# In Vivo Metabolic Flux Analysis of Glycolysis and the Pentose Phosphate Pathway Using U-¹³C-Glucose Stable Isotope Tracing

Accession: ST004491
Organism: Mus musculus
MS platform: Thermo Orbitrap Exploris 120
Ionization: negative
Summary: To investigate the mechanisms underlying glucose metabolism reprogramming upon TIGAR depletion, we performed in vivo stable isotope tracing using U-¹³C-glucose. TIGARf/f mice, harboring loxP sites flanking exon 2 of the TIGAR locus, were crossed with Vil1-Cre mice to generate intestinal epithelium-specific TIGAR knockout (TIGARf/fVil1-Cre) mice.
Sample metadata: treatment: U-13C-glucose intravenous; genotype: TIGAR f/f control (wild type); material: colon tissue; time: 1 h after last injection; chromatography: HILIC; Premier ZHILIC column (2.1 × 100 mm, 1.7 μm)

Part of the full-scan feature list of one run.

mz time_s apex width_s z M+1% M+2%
112.988 257 2.0e5 4 - - -
173.009 258 1.4e6 3 1 8 -
226.996 258 6.3e5 5 1 8 35
227.065 258 5.9e5 1 - - -
99.009 258 5.2e5 5 1 5 -
73.029 258 2.7e5 12 - - -
146.065 258 9.3e5 1 1 19 -
147.069 258 6.4e5 1 - - -
88.040 258 4.1e5 19 - - -
254.015 258 1.9e5 4 - - -
113.024 258 8.7e5 1 - - -
195.051 258 7.5e5 2 - - -
230.039 258 5.8e5 2 1 16 9
147.030 258 3.3e5 7 - - -
361.013 258 2.1e5 3 - - -
249.047 258 1.9e5 2 - - -
116.007 258 1.1e6 2 - - -
89.024 259 1.0e6 2 - - -
101.024 259 9.3e5 2 - - -
85.004 259 3.7e5 15 - - -
195.051 259 1.0e6 4 - - -
274.950 259 1.0e6 5 1 12 -
256.940 259 7.9e5 5 - - -
128.055 259 4.6e5 8 - - -
152.996 259 2.0e5 2 - - -
413.094 259 1.9e5 3 - - -
85.029 260 1.1e6 4 - - -
127.004 260 7.3e5 4 - - -
72.993 260 6.5e5 3 - - -
319.048 260 3.1e5 2 - - -
134.018 260 2.0e5 3 - - -
679.177 260 1.7e5 3 - - -
571.053 260 1.4e6 2 1 25 -
101.024 260 1.1e6 2 - - -
181.045 260 9.1e5 3 - - -
128.035 260 7.8e5 4 1 17 16
443.057 260 6.3e5 2 - - -
358.046 260 5.7e5 2 - - -
395.021 260 4.8e5 3 1 20 -
117.008 260 4.6e5 3 - - -
234.992 260 4.5e5 4 - - -
791.049 260 4.0e5 2 - - -
641.071 260 3.4e5 2 - - -
351.057 260 3.2e5 2 - - -
785.041 260 2.9e5 2 1 31 -
131.035 260 2.8e5 3 - - -
557.064 260 2.4e5 3 - - -
130.061 260 1.9e5 4 - - -
657.045 260 1.8e5 2 - - -
593.035 260 1.7e5 2 - - -
343.076 260 1.3e6 4 1 28 18
133.014 260 1.1e6 3 - - -
203.087 260 9.6e5 3 - - -
389.013 260 7.8e5 2 1 18 -
541.090 260 6.1e5 3 1 42 22
587.027 260 5.6e5 2 1 20 -
83.014 260 3.3e5 3 - - -
129.058 260 2.9e5 2 - - -
410.995 260 2.6e5 2 - - -
119.017 260 2.6e5 5 - - -
563.072 260 2.4e5 3 - - -
511.127 260 2.3e5 3 - - -
372.031 260 1.8e5 3 - - -
839.085 260 1.8e5 2 - - -
89.024 260 1.1e6 3 - - -
129.019 260 6.9e5 21 - - -
73.029 260 6.8e5 3 - - -
148.072 260 6.1e5 4 1 15 -
769.067 260 4.3e5 2 1 28 -
807.022 260 2.8e5 2 - - -
709.141 260 2.4e5 2 1 73 48
755.077 260 1.9e5 2 - - -
74.025 261 7.2e5 1 - - -
99.009 261 5.0e5 4 - - -
109.041 261 4.6e5 4 - - -
174.017 261 3.4e5 8 - - -
739.104 261 3.0e5 3 1 59 -
761.085 261 2.0e5 2 - - -
329.087 261 2.0e5 5 - - -
178.032 261 1.7e5 3 - - -
201.071 261 5.0e5 4 - - -
481.164 261 2.4e5 4 - - -
120.032 261 1.9e5 17 - - -
533.109 261 2.1e5 4 - - -
260.002 261 4.0e5 5 - - -
395.116 262 1.8e5 5 - - -
228.993 262 1.7e5 3 - - -
316.123 262 3.6e5 6 1 35 -
203.020 262 3.1e5 3 1 24 -
314.116 262 8.5e5 6 - - -
315.120 262 5.8e5 7 - - -
226.996 262 4.3e5 3 - - -
257.078 262 2.4e5 2 1 28 21
148.072 262 4.0e5 1 - - -
194.906 262 3.5e5 1 - - -
290.945 262 3.2e5 2 - - -
167.044 262 2.7e5 4 - - -
249.047 262 2.0e5 3 - - -
146.966 262 1.9e5 1 - - -
116.929 263 1.2e6 3 - - -
